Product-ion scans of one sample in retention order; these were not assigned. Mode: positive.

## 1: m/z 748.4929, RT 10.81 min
(725.8306,1000); (726.1701,952); (725.4961,895); (726.5023,427); (745.1721,211); (748.4830,207); (726.8343,186); (725.1447,156); (744.8622,135); (745.5266,100); (745.4148,99); (677.5992,84); (724.8198,80); (745.8528,79); (746.6133,77); (746.5183,76); (615.5752,71); (744.5184,71)

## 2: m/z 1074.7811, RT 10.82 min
(1074.7710,1000); (1073.2405,301); (795.5467,283); (99.0809,269); (737.4974,198); (853.5872,190); (87.0441,186); (621.4202,176); (200.1185,164); (796.5491,151); (679.4704,147); (969.6710,119); (389.2578,117); (1027.7108,113); (680.4634,109); (911.6296,105); (1053.7550,105); (1028.7119,103)

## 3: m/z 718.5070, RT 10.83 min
(438.2859,1000); (447.2912,939); (467.3086,860); (175.1349,850); (389.2552,832); (186.1239,796); (409.2634,738); (563.3755,724); (505.3364,677); (117.0907,602); (313.1958,588); (157.1210,577); (380.2469,577); (99.0816,570); (247.8344,562); (554.3695,562); (525.8528,559); (351.2227,556)

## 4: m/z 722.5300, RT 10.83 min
(679.4633,1000); (447.2948,879); (117.0897,799); (467.3073,777); (563.3762,742); (621.4220,724); (186.1236,708); (505.3356,649); (409.2714,642); (525.3528,633); (389.2494,618); (496.3300,618); (438.2857,616); (99.0807,602); (467.8110,574); (267.1783,536); (305.8694,519); (81.0313,506)

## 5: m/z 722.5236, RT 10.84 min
(438.2846,1000); (679.4611,982); (621.4149,975); (563.3763,967); (467.3101,965); (117.0911,954); (409.2676,927); (305.8723,882); (447.2939,840); (99.0802,767); (525.3505,709); (496.3321,705); (505.3357,699); (175.1331,661); (389.2503,647); (186.1230,555); (87.0443,547); (325.2178,526)

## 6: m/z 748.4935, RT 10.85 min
(725.8351,1000); (725.4966,900); (726.1653,650); (726.5020,476); (726.8336,192); (745.5060,178); (744.8342,143); (744.5052,106); (745.1552,104); (615.5786,97); (226.9504,75); (725.7449,56); (733.1592,55); (676.5863,53); (727.1793,51); (745.8607,49); (337.1078,45); (293.2054,44)

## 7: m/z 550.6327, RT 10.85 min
(550.6288,1000); (298.3468,121); (401.2859,18); (101.0701,18); (253.1156,15); (531.5427,15); (205.0625,14); (481.2605,14); (365.1557,13); (161.0317,12); (282.2828,12); (305.3088,12); (87.0468,12); (147.9960,12); (313.0398,12); (511.2453,12); (548.6208,11); (287.6879,11)

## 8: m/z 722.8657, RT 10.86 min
(117.0913,1000); (679.4592,834); (438.2886,696); (99.0806,688); (621.4191,631); (175.1309,613); (505.3363,609); (525.3541,600); (496.3324,563); (447.2929,515); (467.3094,481); (325.2207,453); (389.2505,433); (554.8774,409); (680.4576,397); (247.8319,394); (305.8771,393); (563.3763,385)

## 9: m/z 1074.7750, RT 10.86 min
(1074.7794,1000); (853.5882,344); (795.5312,267); (679.4576,258); (911.6252,202); (1071.7986,183); (621.4204,175); (447.2964,171); (563.3751,171); (796.5485,165); (969.6710,152); (854.5837,150); (737.4973,146); (389.2487,123); (233.1737,121); (1027.7089,119); (738.5129,115); (1053.7230,112)

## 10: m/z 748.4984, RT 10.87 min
(725.5024,1000); (725.8348,909); (726.1699,594); (726.5027,298); (744.8441,224); (744.5027,146); (745.1766,142); (745.5115,113); (748.5022,102); (726.8345,84); (615.5818,76); (683.5288,42); (727.1727,40); (226.9490,38); (745.8309,38); (724.8179,38); (725.6824,38); (746.8412,38)

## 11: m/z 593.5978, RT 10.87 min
(310.3120,1000); (593.6013,616); (311.3168,180); (312.3175,152); (327.3380,148); (309.3258,101); (282.2836,79); (591.3806,59); (590.3989,37); (590.0709,36); (591.4465,35); (323.0806,31); (125.0721,27); (172.0128,27); (254.2498,27); (327.8728,27); (574.8967,27); (181.8149,25)

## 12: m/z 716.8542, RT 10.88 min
(117.0912,1000); (267.1782,764); (447.2901,706); (175.1328,699); (99.0810,647); (496.3302,637); (467.3100,626); (409.2691,595); (233.1735,549); (438.7900,543); (438.2870,501); (525.8612,486); (525.3517,393); (563.3798,380); (305.8757,378); (247.8314,374); (344.9007,357); (554.3737,349)

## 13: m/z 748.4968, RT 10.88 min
(725.8333,1000); (725.5001,846); (726.1703,806); (726.5035,430); (744.8438,273); (745.5079,156); (745.1789,146); (744.4996,144); (726.8402,107); (748.4937,87); (745.8535,72); (745.5823,61); (744.7887,55); (727.1705,50); (309.2839,44); (616.5886,43); (746.5942,35); (745.4509,34)

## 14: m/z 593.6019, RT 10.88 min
(310.3118,1000); (593.6005,385); (327.3362,310); (309.3240,225); (311.3124,159); (328.3383,91); (590.4108,44); (480.9837,44); (590.0755,44); (422.9942,34); (252.8800,30); (309.6961,30); (208.9729,28); (525.2865,27); (284.3053,26); (263.0973,25); (590.5865,25); (189.1627,25)

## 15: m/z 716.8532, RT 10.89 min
(438.2852,1000); (186.1239,990); (117.0900,867); (175.1311,857); (496.3322,789); (447.2953,776); (467.3116,704); (409.2657,631); (267.1784,625); (157.1199,588); (305.8715,585); (247.8288,578); (438.7845,510); (248.1641,502); (621.4195,477); (554.3735,475); (215.1467,472); (380.2447,442)

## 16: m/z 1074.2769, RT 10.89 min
(1074.2755,1000); (911.6334,420); (563.3774,390); (737.4981,306); (853.5791,299); (679.4685,289); (81.0302,284); (621.4147,279); (795.5419,256); (680.4657,236); (389.2471,234); (969.6722,234); (117.0913,216); (970.6573,203); (371.2397,188); (1028.7156,188); (101.0950,181); (1072.2928,178)

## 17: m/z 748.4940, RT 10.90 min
(725.8312,1000); (725.4982,776); (726.1656,448); (726.5065,314); (745.1735,301); (744.5056,235); (744.8349,234); (745.5052,104); (726.8503,56); (745.8446,49); (748.5042,46); (90.9750,41); (745.4275,41); (744.4193,40); (746.8557,40); (725.3721,38); (744.1790,36); (725.9995,33)

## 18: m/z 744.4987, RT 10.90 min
(725.8332,1000); (725.4985,902); (744.5015,725); (726.1667,426); (726.5013,239); (742.5129,186); (87.0449,164); (741.4814,80); (725.7556,75); (741.1953,72); (742.8561,72); (725.4398,61); (742.7814,60); (345.7283,54); (725.1438,53); (261.1685,52); (726.8354,51); (741.5854,51)

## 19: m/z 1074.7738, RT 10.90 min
(1074.7764,1000); (737.5065,378); (87.0452,221); (621.4183,211); (853.5811,202); (738.5049,186); (563.3743,167); (679.4568,165); (911.6304,165); (795.5377,142); (854.5861,134); (1027.7227,134); (505.3308,121); (797.5417,115); (448.2914,107); (233.1771,106); (725.4903,106); (564.3718,104)

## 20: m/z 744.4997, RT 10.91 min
(725.5007,1000); (744.5001,997); (725.8302,934); (726.1619,434); (726.5051,243); (742.8471,212); (742.5074,175); (87.0445,149); (726.2270,95); (337.0986,60); (742.7439,58); (203.1285,57); (227.8098,55); (727.1705,53); (365.1344,51); (503.3143,51); (726.8377,49); (725.7213,48)

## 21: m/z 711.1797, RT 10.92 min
(365.1366,1000); (707.5818,542); (366.1399,498); (175.1315,348); (137.1073,336); (117.0923,327); (505.3394,246); (337.1063,237); (708.5813,235); (166.1278,182); (87.0429,180); (337.2404,161); (563.3743,152); (100.0822,142); (226.9478,140); (545.3604,135); (447.3006,130); (157.1195,128)

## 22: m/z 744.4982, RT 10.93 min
(744.4993,1000); (725.8313,760); (725.4996,674); (726.1649,462); (742.8457,254); (726.5013,196); (742.5256,104); (87.0433,98); (741.5023,64); (203.1278,60); (157.1237,52); (740.5921,48); (741.9853,45); (226.9569,44); (229.1318,44); (99.0780,40); (445.2856,37); (81.0298,36)

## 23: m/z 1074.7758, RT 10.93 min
(1074.7806,1000); (795.5419,297); (679.4580,238); (853.5897,227); (796.5480,205); (737.5075,200); (622.4174,161); (911.6376,157); (175.1340,147); (505.3370,140); (447.2865,138); (969.6499,135); (621.4170,132); (1027.7111,126); (1072.7922,125); (680.4531,115); (233.1725,111); (99.0811,109)

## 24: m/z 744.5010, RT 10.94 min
(744.5002,1000); (725.8307,561); (725.5042,535); (726.1725,344); (742.8436,218); (726.4999,206); (742.5134,186); (87.0431,101); (725.7716,60); (203.1279,57); (81.0310,52); (726.8311,51); (229.1417,50); (117.0913,49); (741.5084,47); (735.4938,43); (186.1204,35); (337.1031,35)

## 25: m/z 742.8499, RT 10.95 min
(725.8314,1000); (87.0444,975); (725.5045,875); (742.8486,716); (726.1597,545); (741.1842,392); (258.1668,386); (740.5016,250); (739.5036,239); (99.0810,210); (203.1246,176); (276.8400,162); (719.4636,159); (309.2812,156); (447.3159,156); (699.8480,145)

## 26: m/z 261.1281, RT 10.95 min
(90.9763,1000); (222.9848,408); (220.8683,254)

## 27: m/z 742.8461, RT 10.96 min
(742.8488,1000); (725.8339,583); (725.4974,570); (726.1752,504); (87.0439,444); (81.0320,263); (741.1876,210); (726.4919,208); (313.1968,156); (115.0731,146); (456.3018,125); (739.5394,125); (425.2189,121); (621.4305,117); (701.7075,115); (739.6187,113); (684.4616,109); (101.0943,107)

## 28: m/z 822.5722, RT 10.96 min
(822.5658,1000); (820.5649,161); (820.9083,86); (186.1252,82); (777.5483,80); (364.2464,59); (725.8248,57); (680.4566,49); (756.5365,45); (820.2151,44); (226.9490,43); (766.7121,43); (371.2404,42); (725.4838,42); (387.2319,41); (561.3603,40); (273.1536,39); (814.8401,39)

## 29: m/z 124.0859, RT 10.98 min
(124.0872,1000); (83.0605,23); (102.0433,14); (107.0585,10); (82.0658,9); (116.9758,8); (80.9371,7)

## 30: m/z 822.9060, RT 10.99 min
(822.9045,1000); (821.2524,252); (820.9175,221); (820.5867,192); (820.2402,110); (81.0298,80); (821.0414,73); (467.3021,72); (815.2366,66); (87.0453,61); (363.9161,56); (821.1505,54); (325.2156,53); (726.1880,53); (198.1105,52); (565.3823,50); (337.1053,49); (795.5511,48)

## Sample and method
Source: Homo sapiens
Acquired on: maXis
Run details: material: feces
Dataset: Danone fermentation study
